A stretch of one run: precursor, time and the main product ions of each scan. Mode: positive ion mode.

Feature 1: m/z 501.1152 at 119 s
| Product m/z | Abundance |
| --- | --- |
| 167.0838 | 0.559 |
| 170.0160 | 0.691 |
| 191.9823 | 0.780 |
| 325.9894 | 0.794 |
| 335.0224 | 0.544 |
| 378.0746 | 0.706 |
| 410.8915 | 0.573 |
| 411.3797 | 0.530 |
| 416.0262 | 0.618 |
| 441.3012 | 1.000 |
| 443.1784 | 0.573 |
| 463.2274 | 0.544 |
| 481.3028 | 0.662 |
| 496.4776 | 0.765 |

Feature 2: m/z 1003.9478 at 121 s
| Product m/z | Abundance |
| --- | --- |
| 373.9536 | 0.129 |
| 383.9281 | 0.152 |
| 483.0113 | 0.106 |
| 588.9371 | 0.106 |
| 589.1738 | 0.138 |
| 645.0942 | 0.129 |
| 654.9926 | 0.115 |
| 683.1256 | 0.143 |
| 747.4312 | 0.189 |
| 798.6180 | 0.138 |
| 858.4357 | 0.169 |
| 944.0004 | 1.000 |
| 944.9788 | 0.181 |
| 996.9908 | 0.140 |

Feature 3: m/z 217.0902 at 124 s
| Product m/z | Abundance |
| --- | --- |
| 91.9601 | 0.629 |
| 98.9974 | 0.597 |
| 127.9704 | 0.435 |
| 131.0068 | 0.613 |
| 149.0120 | 0.645 |
| 151.0692 | 0.726 |
| 169.0495 | 0.693 |
| 170.9825 | 0.693 |
| 173.0888 | 1.000 |
| 174.9894 | 0.468 |
| 199.0971 | 0.758 |
| 215.0903 | 0.742 |
| 215.1282 | 0.742 |

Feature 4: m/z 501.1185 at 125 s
| Product m/z | Abundance |
| --- | --- |
| 135.0021 | 0.862 |
| 137.0583 | 0.690 |
| 191.0351 | 0.810 |
| 295.2041 | 0.879 |
| 341.2356 | 1.000 |
| 357.0445 | 0.793 |
| 373.1153 | 0.793 |
| 404.0149 | 0.724 |
| 409.7025 | 0.759 |
| 411.2022 | 0.741 |
| 423.1308 | 0.828 |
| 440.6644 | 0.966 |
| 449.4718 | 0.707 |
| 458.6945 | 0.741 |

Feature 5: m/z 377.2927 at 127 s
| Product m/z | Abundance |
| --- | --- |
| 120.0801 | 0.982 |
| 150.0705 | 0.625 |
| 151.1915 | 0.518 |
| 189.1038 | 0.964 |
| 197.0332 | 0.679 |
| 211.8719 | 0.607 |
| 232.0650 | 0.607 |
| 250.0838 | 0.536 |
| 251.0949 | 0.714 |
| 303.2449 | 0.929 |
| 315.1234 | 0.696 |
| 334.3563 | 0.804 |
| 359.6588 | 1.000 |
| 375.2440 | 0.607 |

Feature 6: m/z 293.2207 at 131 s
| Product m/z | Abundance |
| --- | --- |
| 106.0645 | 0.350 |
| 139.0361 | 0.314 |
| 140.1081 | 0.286 |
| 142.1195 | 0.300 |
| 142.1363 | 0.471 |
| 151.0740 | 0.264 |
| 160.1355 | 1.000 |
| 180.9942 | 0.371 |
| 185.0836 | 0.329 |
| 211.9934 | 0.350 |
| 235.1763 | 0.314 |
| 241.0534 | 0.386 |
| 273.2168 | 0.600 |
| 291.1256 | 0.436 |

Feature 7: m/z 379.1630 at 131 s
| Product m/z | Abundance |
| --- | --- |
| 139.9668 | 0.407 |
| 152.0760 | 0.473 |
| 185.0105 | 0.462 |
| 185.0917 | 0.528 |
| 193.0370 | 0.451 |
| 195.1272 | 0.396 |
| 204.0836 | 0.506 |
| 232.0831 | 0.582 |
| 237.0047 | 0.593 |
| 250.0891 | 1.000 |
| 290.0876 | 0.440 |
| 311.9802 | 0.506 |
| 316.9026 | 0.418 |
| 355.1924 | 0.451 |

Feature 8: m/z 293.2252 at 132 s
| Product m/z | Abundance |
| --- | --- |
| 98.0651 | 0.180 |
| 123.1389 | 0.189 |
| 140.1058 | 0.157 |
| 142.1268 | 0.203 |
| 147.0461 | 0.253 |
| 158.1149 | 0.175 |
| 160.1352 | 1.000 |
| 160.1624 | 0.244 |
| 161.1442 | 0.617 |
| 188.0871 | 0.166 |
| 206.0298 | 0.152 |
| 251.0601 | 0.180 |
| 273.2228 | 0.203 |
| 273.2476 | 0.189 |

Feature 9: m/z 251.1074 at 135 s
| Product m/z | Abundance |
| --- | --- |
| 93.0471 | 0.849 |
| 136.0838 | 0.925 |
| 153.1059 | 0.868 |
| 157.9323 | 0.925 |
| 179.0239 | 0.811 |
| 203.0757 | 0.849 |
| 208.0800 | 0.905 |
| 209.0542 | 1.000 |
| 213.0580 | 0.792 |
| 215.0523 | 0.830 |
| 228.9982 | 1.000 |
| 232.0678 | 0.981 |
| 235.9856 | 0.849 |
| 237.1364 | 0.905 |

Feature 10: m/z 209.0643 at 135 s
| Product m/z | Abundance |
| --- | --- |
| 140.9597 | 0.492 |
| 141.1440 | 1.000 |
| 189.0243 | 0.555 |
| 194.0501 | 0.571 |

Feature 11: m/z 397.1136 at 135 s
| Product m/z | Abundance |
| --- | --- |
| 237.0353 | 0.648 |
| 281.2224 | 0.549 |
| 323.1678 | 0.803 |
| 337.0797 | 0.620 |
| 340.1005 | 0.620 |
| 355.0917 | 0.479 |
| 361.2755 | 0.606 |
| 363.1464 | 0.479 |
| 377.3242 | 0.507 |
| 378.1867 | 1.000 |
| 379.3059 | 0.563 |
| 381.2694 | 0.535 |
| 389.9206 | 0.507 |
| 395.2077 | 0.507 |

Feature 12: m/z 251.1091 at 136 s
| Product m/z | Abundance |
| --- | --- |
| 123.0461 | 0.509 |
| 134.0488 | 0.818 |
| 150.9957 | 0.655 |
| 203.0643 | 0.691 |
| 219.9089 | 0.418 |
| 227.9124 | 0.946 |
| 233.0784 | 1.000 |
| 239.0216 | 0.454 |
| 241.9160 | 0.854 |
| 249.1404 | 0.564 |

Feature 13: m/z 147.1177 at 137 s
| Product m/z | Abundance |
| --- | --- |
| 89.8655 | 0.306 |
| 111.1069 | 0.244 |
| 111.1279 | 0.033 |
| 120.1127 | 1.000 |
| 128.0761 | 0.222 |
| 129.1188 | 0.678 |
| 130.9680 | 0.222 |
| 138.1319 | 0.222 |
| 144.1408 | 0.272 |

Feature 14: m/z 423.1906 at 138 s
| Product m/z | Abundance |
| --- | --- |
| 166.0898 | 0.785 |
| 173.1332 | 1.000 |
| 221.0790 | 0.708 |
| 223.1015 | 0.692 |
| 238.2286 | 0.631 |
| 263.0036 | 0.662 |
| 295.1902 | 0.631 |
| 323.2144 | 0.585 |
| 338.1876 | 0.662 |
| 339.1901 | 0.554 |
| 409.2834 | 0.585 |
| 421.0864 | 0.631 |
| 421.2456 | 0.769 |
| 421.6786 | 0.677 |

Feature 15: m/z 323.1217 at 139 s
| Product m/z | Abundance |
| --- | --- |
| 95.0909 | 0.350 |
| 117.0919 | 0.393 |
| 145.0141 | 0.333 |
| 160.1301 | 0.385 |
| 175.1341 | 0.333 |
| 188.1334 | 0.342 |
| 227.0060 | 0.256 |
| 235.0237 | 0.419 |
| 235.1518 | 0.291 |
| 253.0566 | 0.248 |
| 257.8399 | 0.265 |
| 270.0595 | 0.436 |
| 285.2767 | 1.000 |
| 321.2440 | 0.419 |

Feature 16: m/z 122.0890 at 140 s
| Product m/z | Abundance |
| --- | --- |
| 86.2674 | 1.000 |
| 95.2442 | 0.864 |
| 110.1338 | 0.486 |

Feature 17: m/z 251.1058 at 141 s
| Product m/z | Abundance |
| --- | --- |
| 121.0434 | 0.569 |
| 165.1141 | 1.000 |
| 167.0271 | 0.708 |
| 189.1309 | 0.923 |
| 213.7905 | 0.985 |
| 216.1449 | 0.631 |
| 226.0506 | 0.723 |
| 228.9108 | 0.692 |
| 229.0704 | 0.816 |
| 232.0708 | 0.631 |
| 233.1482 | 0.708 |
| 249.0712 | 0.830 |
| 249.1497 | 0.877 |
| 249.2565 | 0.677 |

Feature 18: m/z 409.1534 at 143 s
| Product m/z | Abundance |
| --- | --- |
| 233.0450 | 0.711 |
| 251.1326 | 0.678 |
| 253.9470 | 0.763 |
| 261.1063 | 0.728 |
| 268.0848 | 0.830 |
| 287.2510 | 0.813 |
| 323.0677 | 0.830 |
| 332.1475 | 0.830 |
| 340.9414 | 0.881 |
| 345.0543 | 0.813 |
| 359.6888 | 0.746 |
| 365.1476 | 0.711 |
| 367.1581 | 0.779 |
| 387.8409 | 1.000 |

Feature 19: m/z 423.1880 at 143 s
| Product m/z | Abundance |
| --- | --- |
| 139.0432 | 0.923 |
| 168.9797 | 0.904 |
| 250.0773 | 0.943 |
| 261.2253 | 0.865 |
| 295.2005 | 0.923 |
| 323.1893 | 0.577 |
| 326.0791 | 0.769 |
| 329.9932 | 1.000 |
| 334.9058 | 0.923 |
| 363.7307 | 0.788 |
| 384.7511 | 0.693 |
| 386.3766 | 0.827 |
| 392.2779 | 0.750 |
| 421.2416 | 0.731 |

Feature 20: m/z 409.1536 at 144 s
| Product m/z | Abundance |
| --- | --- |
| 141.0306 | 0.692 |
| 227.0511 | 0.600 |
| 235.0878 | 0.738 |
| 251.0759 | 0.785 |
| 288.9432 | 0.600 |
| 330.9953 | 0.646 |
| 334.7238 | 1.000 |
| 341.1068 | 0.723 |
| 341.2498 | 0.615 |
| 343.3561 | 0.692 |
| 351.0834 | 0.754 |
| 390.1251 | 0.723 |
| 406.2698 | 0.723 |
| 407.3213 | 0.723 |

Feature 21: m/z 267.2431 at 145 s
| Product m/z | Abundance |
| --- | --- |
| 100.9952 | 0.328 |
| 109.1025 | 0.344 |
| 163.0394 | 0.312 |
| 164.0752 | 0.359 |
| 181.0612 | 0.328 |
| 183.1046 | 0.281 |
| 205.1083 | 0.328 |
| 205.9813 | 0.375 |
| 212.0514 | 0.375 |
| 229.2121 | 0.398 |
| 232.1376 | 0.281 |
| 235.9765 | 0.383 |
| 245.0553 | 0.359 |
| 265.1130 | 1.000 |

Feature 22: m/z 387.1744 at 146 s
| Product m/z | Abundance |
| --- | --- |
| 137.1328 | 0.373 |
| 189.1611 | 0.408 |
| 207.1387 | 1.000 |
| 225.1451 | 0.338 |
| 242.1482 | 0.345 |
| 247.1343 | 0.303 |
| 255.0739 | 0.303 |
| 301.0931 | 0.599 |
| 311.0564 | 0.310 |
| 331.0531 | 0.408 |
| 331.0965 | 0.317 |
| 371.2319 | 0.366 |
| 375.0740 | 0.366 |
| 385.2820 | 0.401 |

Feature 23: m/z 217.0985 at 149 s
| Product m/z | Abundance |
| --- | --- |
| 113.9564 | 1.000 |
| 116.0905 | 0.727 |
| 170.0754 | 0.864 |
| 170.9745 | 0.864 |
| 182.2357 | 0.819 |
| 215.2535 | 0.773 |

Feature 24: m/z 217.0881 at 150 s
| Product m/z | Abundance |
| --- | --- |
| 111.9578 | 0.745 |
| 123.0790 | 0.843 |
| 124.9693 | 0.902 |
| 129.0574 | 0.883 |
| 131.0019 | 0.863 |
| 141.0539 | 0.843 |
| 156.9807 | 0.686 |
| 158.9640 | 0.706 |
| 178.9384 | 0.883 |
| 182.9723 | 0.628 |
| 186.0754 | 0.922 |
| 192.1860 | 1.000 |
| 215.0636 | 0.941 |
| 215.1296 | 0.588 |

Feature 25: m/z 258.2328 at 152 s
| Product m/z | Abundance |
| --- | --- |
| 109.1043 | 0.629 |
| 125.0960 | 0.742 |
| 125.1316 | 0.726 |
| 130.9404 | 0.645 |
| 137.1348 | 0.774 |
| 173.1642 | 0.887 |
| 187.1680 | 0.694 |
| 193.1111 | 0.548 |
| 198.1150 | 1.000 |
| 201.1854 | 0.758 |
| 202.0556 | 0.806 |
| 214.1219 | 0.855 |
| 239.1503 | 0.613 |
| 256.1773 | 0.581 |

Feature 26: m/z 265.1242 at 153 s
| Product m/z | Abundance |
| --- | --- |
| 105.0767 | 0.724 |
| 111.0480 | 0.879 |
| 119.0874 | 0.638 |
| 135.1196 | 0.862 |
| 145.0641 | 0.983 |
| 152.0658 | 0.655 |
| 174.9942 | 0.724 |
| 190.9575 | 0.914 |
| 193.0752 | 0.655 |
| 203.0610 | 0.707 |
| 207.0589 | 0.707 |
| 211.1188 | 1.000 |
| 215.0430 | 0.690 |
| 250.1144 | 0.879 |

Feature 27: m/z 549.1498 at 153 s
| Product m/z | Abundance |
| --- | --- |
| 117.0528 | 0.565 |
| 227.9329 | 0.536 |
| 307.1234 | 0.725 |
| 328.9340 | 0.595 |
| 381.2025 | 0.536 |
| 388.1534 | 0.522 |
| 468.2032 | 0.667 |
| 507.9995 | 0.696 |
| 508.9732 | 0.754 |
| 509.4807 | 0.652 |
| 517.0545 | 0.609 |
| 526.4995 | 1.000 |
| 546.2888 | 0.623 |
| 547.1776 | 0.667 |

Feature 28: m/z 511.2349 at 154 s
| Product m/z | Abundance |
| --- | --- |
| 129.0054 | 0.709 |
| 225.0850 | 0.745 |
| 235.0782 | 0.800 |
| 247.0900 | 1.000 |
| 254.0575 | 0.691 |
| 262.1003 | 0.673 |
| 342.9941 | 0.673 |
| 343.1747 | 0.818 |
| 376.8637 | 0.891 |
| 399.1371 | 0.836 |
| 425.2445 | 0.745 |
| 430.0963 | 0.618 |
| 452.5431 | 0.855 |
| 491.8098 | 0.654 |

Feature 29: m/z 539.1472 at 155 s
| Product m/z | Abundance |
| --- | --- |
| 140.0137 | 0.510 |
| 173.1722 | 0.429 |
| 247.1307 | 0.429 |
| 247.9259 | 0.470 |
| 265.2540 | 0.561 |
| 277.0926 | 0.480 |
| 283.1439 | 0.419 |
| 343.1416 | 0.439 |
| 351.1536 | 0.419 |
| 378.9488 | 0.459 |
| 442.4907 | 0.429 |
| 489.5045 | 0.470 |
| 507.4886 | 1.000 |
| 537.4695 | 0.510 |

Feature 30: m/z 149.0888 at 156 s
| Product m/z | Abundance |
| --- | --- |
| 110.9755 | 0.401 |
| 111.1076 | 0.338 |
| 115.0337 | 0.350 |
| 120.0318 | 0.236 |
| 120.1067 | 0.312 |
| 128.9602 | 0.293 |
| 129.1176 | 1.000 |
| 130.0358 | 0.038 |
| 132.0037 | 0.363 |
| 140.1291 | 0.280 |
| 147.0410 | 0.287 |

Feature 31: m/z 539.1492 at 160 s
| Product m/z | Abundance |
| --- | --- |
| 137.0627 | 1.000 |
| 139.0523 | 0.462 |
| 281.1351 | 0.442 |
| 305.9287 | 0.568 |
| 308.9957 | 0.423 |
| 338.3810 | 0.433 |
| 370.1606 | 0.519 |
| 433.4788 | 0.433 |
| 439.2693 | 0.490 |
| 463.0123 | 0.452 |
| 480.4840 | 0.471 |
| 489.9933 | 0.500 |
| 498.4979 | 0.442 |
| 500.9604 | 0.471 |

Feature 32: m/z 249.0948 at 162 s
| Product m/z | Abundance |
| --- | --- |
| 115.0573 | 0.790 |
| 129.0711 | 0.774 |
| 158.0673 | 0.903 |
| 170.0184 | 0.854 |
| 175.1156 | 0.838 |
| 191.1091 | 0.822 |
| 195.0965 | 0.790 |
| 204.0765 | 1.000 |
| 207.0965 | 0.919 |
| 209.1145 | 0.790 |
| 211.0902 | 0.838 |
| 213.1160 | 0.822 |
| 231.0624 | 0.903 |
| 233.2363 | 0.806 |

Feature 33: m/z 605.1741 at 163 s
| Product m/z | Abundance |
| --- | --- |
| 141.1014 | 0.555 |
| 248.0327 | 0.587 |
| 250.1117 | 0.524 |
| 268.1368 | 0.650 |
| 293.1491 | 0.619 |
| 351.1801 | 0.508 |
| 410.2580 | 0.571 |
| 413.0559 | 0.539 |
| 508.8260 | 0.587 |
| 536.1423 | 0.825 |
| 547.1785 | 0.619 |
| 553.2137 | 0.984 |
| 559.5221 | 1.000 |
| 601.2713 | 0.682 |

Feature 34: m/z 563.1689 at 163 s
| Product m/z | Abundance |
| --- | --- |
| 201.0926 | 0.782 |
| 222.0652 | 0.672 |
| 249.1465 | 0.750 |
| 271.0545 | 0.812 |
| 321.1425 | 0.735 |
| 343.8538 | 0.688 |
| 441.0064 | 0.735 |
| 479.2221 | 0.704 |
| 498.5055 | 0.782 |
| 501.2327 | 0.704 |
| 519.1435 | 0.688 |
| 541.1533 | 1.000 |
| 551.2871 | 0.782 |
| 563.1658 | 0.797 |

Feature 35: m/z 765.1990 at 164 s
| Product m/z | Abundance |
| --- | --- |
| 141.0211 | 0.808 |
| 181.0691 | 0.962 |
| 185.0429 | 0.769 |
| 191.0679 | 0.943 |
| 205.0512 | 0.981 |
| 227.0300 | 0.885 |
| 243.7952 | 0.750 |
| 291.9409 | 0.750 |
| 427.1184 | 0.788 |
| 466.8274 | 0.943 |
| 521.2132 | 0.769 |
| 588.1932 | 0.981 |
| 603.2053 | 0.827 |
| 746.9901 | 1.000 |

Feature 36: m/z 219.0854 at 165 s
| Product m/z | Abundance |
| --- | --- |
| 116.0563 | 0.722 |
| 128.0648 | 0.722 |
| 128.8971 | 0.889 |
| 134.9881 | 0.982 |
| 141.0707 | 0.741 |
| 157.0607 | 0.667 |
| 163.0749 | 0.908 |
| 174.0587 | 0.778 |
| 187.0732 | 0.982 |
| 189.0941 | 0.797 |
| 201.0870 | 0.648 |
| 206.9505 | 1.000 |
| 217.0734 | 0.815 |
| 217.1075 | 0.722 |

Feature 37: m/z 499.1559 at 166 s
| Product m/z | Abundance |
| --- | --- |
| 97.8700 | 0.967 |
| 103.0572 | 0.750 |
| 115.0573 | 0.901 |
| 151.0432 | 0.767 |
| 169.0493 | 0.967 |
| 176.1466 | 0.817 |
| 185.0888 | 0.967 |
| 206.1067 | 0.867 |
| 271.0707 | 0.834 |
| 297.0740 | 1.000 |
| 356.1158 | 0.917 |
| 411.0885 | 0.800 |
| 416.1514 | 0.883 |
| 422.9950 | 0.784 |

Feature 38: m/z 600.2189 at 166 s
| Product m/z | Abundance |
| --- | --- |
| 133.1012 | 0.172 |
| 143.0891 | 0.202 |
| 144.0595 | 0.221 |
| 192.0813 | 0.176 |
| 198.0761 | 0.195 |
| 221.1202 | 0.218 |
| 249.1121 | 1.000 |
| 250.1126 | 0.183 |
| 267.1240 | 0.424 |
| 268.1288 | 0.466 |
| 289.0477 | 0.221 |
| 393.1924 | 0.183 |
| 538.0052 | 0.202 |
| 553.1105 | 0.179 |

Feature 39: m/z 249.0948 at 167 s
| Product m/z | Abundance |
| --- | --- |
| 96.1181 | 0.735 |
| 131.0544 | 0.860 |
| 146.0654 | 0.735 |
| 157.0731 | 0.766 |
| 159.0810 | 0.953 |
| 161.1013 | 0.812 |
| 179.0743 | 0.797 |
| 187.0676 | 0.797 |
| 206.0896 | 0.875 |
| 208.1458 | 0.735 |
| 211.9352 | 1.000 |
| 213.0694 | 0.875 |
| 217.1406 | 0.937 |
| 247.1497 | 0.718 |

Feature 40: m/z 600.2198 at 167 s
| Product m/z | Abundance |
| --- | --- |
| 159.0821 | 0.388 |
| 219.1097 | 0.466 |
| 249.1167 | 1.000 |
| 267.1237 | 0.664 |
| 268.1334 | 0.354 |
| 279.9954 | 0.422 |
| 296.0624 | 0.354 |
| 310.1968 | 0.431 |
| 323.1460 | 0.371 |
| 395.1202 | 0.414 |
| 420.9838 | 0.354 |
| 441.3030 | 0.396 |
| 581.1581 | 0.396 |
| 597.2571 | 0.388 |

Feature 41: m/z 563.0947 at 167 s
| Product m/z | Abundance |
| --- | --- |
| 120.0951 | 0.714 |
| 161.9890 | 0.786 |
| 235.0631 | 0.839 |
| 281.1653 | 0.839 |
| 362.9906 | 0.803 |
| 378.1321 | 1.000 |
| 379.1195 | 0.803 |
| 406.1570 | 0.732 |
| 411.1329 | 0.732 |
| 477.1767 | 0.697 |
| 508.9604 | 0.857 |
| 517.1321 | 0.875 |
| 543.2984 | 0.947 |
| 560.3459 | 0.714 |

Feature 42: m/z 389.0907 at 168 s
| Product m/z | Abundance |
| --- | --- |
| 109.1086 | 0.593 |
| 114.1519 | 0.559 |
| 192.0509 | 0.489 |
| 211.0958 | 1.000 |
| 219.1067 | 0.605 |
| 255.2579 | 0.570 |
| 255.2802 | 0.582 |
| 297.0732 | 0.605 |
| 318.0899 | 0.570 |
| 327.2007 | 0.489 |
| 340.9482 | 0.512 |
| 343.0274 | 0.523 |
| 387.1704 | 0.570 |
| 387.2409 | 0.489 |

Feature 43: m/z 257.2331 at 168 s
| Product m/z | Abundance |
| --- | --- |
| 101.0650 | 1.000 |
| 102.0978 | 0.921 |
| 117.0594 | 0.889 |
| 140.0467 | 0.635 |
| 169.1295 | 0.524 |
| 169.9845 | 0.810 |
| 199.0911 | 0.587 |
| 219.2068 | 0.603 |
| 221.1882 | 0.651 |
| 235.0112 | 0.571 |
| 237.2206 | 0.651 |
| 239.1474 | 1.000 |
| 244.1399 | 0.524 |
| 255.1175 | 0.905 |

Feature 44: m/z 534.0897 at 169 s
| Product m/z | Abundance |
| --- | --- |
| 183.1420 | 0.709 |
| 194.0027 | 0.927 |
| 254.0576 | 0.727 |
| 259.1321 | 0.818 |
| 267.1580 | 1.000 |
| 291.1163 | 0.946 |
| 301.0961 | 0.727 |
| 321.2314 | 0.800 |
| 349.2693 | 0.764 |
| 359.9487 | 0.764 |
| 469.0739 | 0.873 |
| 499.5408 | 0.727 |
| 511.0229 | 0.836 |
| 520.0275 | 0.800 |

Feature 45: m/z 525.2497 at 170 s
| Product m/z | Abundance |
| --- | --- |
| 127.0444 | 0.362 |
| 129.0823 | 0.496 |
| 141.0777 | 0.425 |
| 141.9677 | 0.551 |
| 169.1088 | 0.362 |
| 219.1019 | 1.000 |
| 220.1093 | 0.418 |
| 262.1520 | 0.449 |
| 307.1238 | 0.410 |
| 376.1882 | 0.362 |
| 395.1004 | 0.418 |
| 452.7253 | 0.370 |
| 457.9950 | 0.433 |
| 522.2900 | 0.457 |

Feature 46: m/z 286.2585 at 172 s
| Product m/z | Abundance |
| --- | --- |
| 101.9913 | 0.754 |
| 131.0020 | 0.785 |
| 144.1072 | 0.877 |
| 156.1044 | 0.846 |
| 156.9758 | 0.677 |
| 194.0000 | 0.708 |
| 208.1027 | 0.739 |
| 251.1354 | 0.831 |
| 253.1070 | 1.000 |
| 263.7784 | 0.692 |
| 264.0564 | 0.785 |
| 274.0800 | 0.739 |
| 284.1596 | 0.892 |
| 284.3005 | 0.692 |

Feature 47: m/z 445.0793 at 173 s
| Product m/z | Abundance |
| --- | --- |
| 127.0534 | 0.797 |
| 141.1651 | 0.688 |
| 223.0179 | 0.844 |
| 311.1753 | 0.656 |
| 324.0444 | 0.688 |
| 350.0992 | 0.641 |
| 383.1908 | 0.672 |
| 384.0443 | 1.000 |
| 402.2002 | 0.844 |
| 403.2105 | 0.750 |
| 410.1408 | 0.609 |
| 426.2096 | 0.594 |
| 428.1879 | 0.688 |
| 442.3025 | 0.625 |

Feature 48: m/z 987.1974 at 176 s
| Product m/z | Abundance |
| --- | --- |
| 115.0871 | 0.236 |
| 311.0103 | 0.302 |
| 361.1351 | 0.215 |
| 372.9607 | 0.210 |
| 444.1709 | 0.241 |
| 505.1313 | 1.000 |
| 506.1245 | 0.549 |
| 563.1849 | 0.246 |
| 569.2126 | 0.287 |
| 606.2484 | 0.215 |
| 753.6446 | 0.210 |
| 775.6545 | 0.287 |
| 821.0865 | 0.215 |
| 868.4857 | 0.302 |

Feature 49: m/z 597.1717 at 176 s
| Product m/z | Abundance |
| --- | --- |
| 116.8958 | 0.451 |
| 192.0482 | 0.384 |
| 233.0782 | 0.526 |
| 242.1881 | 0.436 |
| 249.1129 | 0.669 |
| 267.1211 | 0.564 |
| 324.0623 | 0.384 |
| 330.1408 | 0.384 |
| 411.0924 | 0.384 |
| 417.1480 | 1.000 |
| 417.2032 | 0.391 |
| 435.1643 | 0.744 |
| 495.0500 | 0.384 |
| 503.6096 | 0.444 |

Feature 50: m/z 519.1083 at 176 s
| Product m/z | Abundance |
| --- | --- |
| 243.9658 | 0.694 |
| 267.1501 | 0.710 |
| 315.0874 | 0.613 |
| 339.9349 | 0.629 |
| 349.0165 | 0.742 |
| 381.1795 | 1.000 |
| 397.4573 | 0.968 |
| 456.9862 | 0.742 |
| 459.2819 | 0.581 |
| 476.1251 | 0.710 |
| 480.4902 | 0.742 |
| 498.4872 | 0.871 |
| 515.7888 | 0.645 |
| 516.2543 | 0.629 |

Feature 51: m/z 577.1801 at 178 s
| Product m/z | Abundance |
| --- | --- |
| 152.9702 | 1.000 |
| 157.0031 | 0.863 |
| 183.1096 | 1.000 |
| 214.1191 | 0.843 |
| 245.0517 | 0.784 |
| 293.0090 | 0.824 |
| 308.1602 | 0.824 |
| 339.1867 | 0.980 |
| 359.1787 | 0.921 |
| 403.0865 | 0.902 |
| 417.1542 | 0.824 |
| 463.1107 | 0.824 |
| 495.0807 | 0.824 |
| 575.2083 | 0.902 |

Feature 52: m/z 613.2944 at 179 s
| Product m/z | Abundance |
| --- | --- |
| 327.1357 | 0.707 |
| 343.1010 | 0.965 |
| 351.1796 | 0.707 |
| 351.6794 | 0.965 |
| 375.0232 | 0.827 |
| 387.1115 | 0.689 |
| 398.8190 | 1.000 |
| 436.1717 | 0.707 |
| 474.8492 | 0.776 |
| 519.1835 | 0.758 |
| 529.2158 | 0.689 |
| 595.1381 | 0.689 |
| 596.2697 | 0.689 |
| 611.5511 | 0.758 |

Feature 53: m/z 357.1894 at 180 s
| Product m/z | Abundance |
| --- | --- |
| 123.0813 | 0.577 |
| 144.9900 | 0.603 |
| 159.0683 | 0.833 |
| 173.9955 | 0.667 |
| 228.1165 | 0.551 |
| 266.0520 | 0.667 |
| 298.0206 | 0.615 |
| 323.0565 | 0.705 |
| 329.1077 | 0.769 |
| 339.1173 | 0.577 |
| 343.2266 | 0.679 |
| 350.1886 | 0.756 |
| 355.2100 | 0.564 |
| 355.2764 | 1.000 |

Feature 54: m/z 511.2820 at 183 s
| Product m/z | Abundance |
| --- | --- |
| 98.9775 | 0.259 |
| 139.0008 | 0.371 |
| 151.0836 | 0.320 |
| 167.0682 | 0.455 |
| 174.8339 | 0.354 |
| 181.0492 | 0.360 |
| 200.0611 | 0.270 |
| 220.1685 | 0.253 |
| 255.0674 | 0.259 |
| 267.1589 | 1.000 |
| 298.0929 | 0.253 |
| 339.1687 | 0.259 |
| 344.1157 | 0.315 |
| 441.1609 | 0.253 |

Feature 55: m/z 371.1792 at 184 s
| Product m/z | Abundance |
| --- | --- |
| 105.8739 | 0.225 |
| 133.1019 | 0.650 |
| 134.1224 | 0.295 |
| 137.0987 | 1.000 |
| 138.1177 | 0.210 |
| 161.0432 | 0.205 |
| 191.1442 | 0.525 |
| 209.1511 | 0.535 |
| 218.9124 | 0.245 |
| 317.1644 | 0.220 |
| 342.0736 | 0.215 |
| 348.1621 | 0.290 |
| 369.2259 | 0.635 |
| 369.2960 | 0.205 |

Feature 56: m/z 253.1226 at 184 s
| Product m/z | Abundance |
| --- | --- |
| 125.0962 | 0.666 |
| 128.9219 | 0.793 |
| 143.0129 | 0.746 |
| 167.1144 | 0.635 |
| 202.1379 | 0.952 |
| 206.0581 | 0.682 |
| 209.1546 | 0.730 |
| 211.0959 | 0.714 |
| 213.0665 | 1.000 |
| 219.1421 | 0.666 |
| 235.1394 | 0.666 |
| 237.0228 | 0.698 |
| 240.0592 | 0.920 |
| 251.1291 | 0.603 |

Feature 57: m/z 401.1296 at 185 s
| Product m/z | Abundance |
| --- | --- |
| 123.0459 | 0.390 |
| 156.0696 | 0.382 |
| 220.1093 | 0.398 |
| 271.0837 | 0.342 |
| 275.0659 | 0.358 |
| 291.1036 | 0.561 |
| 310.0769 | 0.431 |
| 330.1158 | 0.333 |
| 341.1724 | 0.374 |
| 351.1313 | 0.374 |
| 352.1239 | 0.342 |
| 357.1302 | 0.431 |
| 359.1714 | 0.423 |
| 383.1410 | 1.000 |

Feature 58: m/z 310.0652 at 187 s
| Product m/z | Abundance |
| --- | --- |
| 107.0482 | 0.587 |
| 111.0816 | 0.762 |
| 142.9461 | 0.600 |
| 161.1037 | 0.575 |
| 189.9607 | 0.587 |
| 215.0197 | 0.587 |
| 217.9417 | 0.587 |
| 247.0994 | 0.725 |
| 249.1223 | 0.850 |
| 250.0611 | 0.662 |
| 281.0817 | 0.563 |
| 292.1003 | 0.563 |
| 293.1725 | 0.650 |
| 308.1594 | 1.000 |

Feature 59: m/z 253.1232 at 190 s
| Product m/z | Abundance |
| --- | --- |
| 101.0589 | 0.443 |
| 104.0066 | 0.500 |
| 120.9557 | 0.443 |
| 134.9993 | 0.538 |
| 171.1070 | 0.425 |
| 171.9775 | 0.340 |
| 180.1034 | 0.434 |
| 195.1045 | 0.415 |
| 197.0466 | 0.481 |
| 208.0877 | 1.000 |
| 217.1027 | 0.462 |
| 234.9561 | 0.368 |
| 235.1422 | 0.462 |
| 251.1288 | 0.340 |

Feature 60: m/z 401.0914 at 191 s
| Product m/z | Abundance |
| --- | --- |
| 135.0502 | 0.877 |
| 210.0994 | 0.775 |
| 211.1014 | 0.959 |
| 217.0876 | 0.938 |
| 259.0710 | 0.673 |
| 307.1130 | 0.836 |
| 311.1645 | 0.694 |
| 355.0984 | 1.000 |
| 373.1257 | 0.714 |
| 381.0898 | 0.897 |
| 381.1248 | 0.918 |
| 389.1106 | 0.714 |
| 399.1010 | 0.755 |
| 399.2521 | 0.959 |

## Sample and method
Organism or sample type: Homo sapiens
Instrument: maXis
Study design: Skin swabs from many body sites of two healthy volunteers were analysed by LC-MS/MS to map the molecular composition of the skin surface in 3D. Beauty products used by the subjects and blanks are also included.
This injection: method: electrospray ionization (positive), C18 reverse phase, maXis Impact; clinical group: healthy; material: skin swab; extract: ethanol-water (1:1)
Study: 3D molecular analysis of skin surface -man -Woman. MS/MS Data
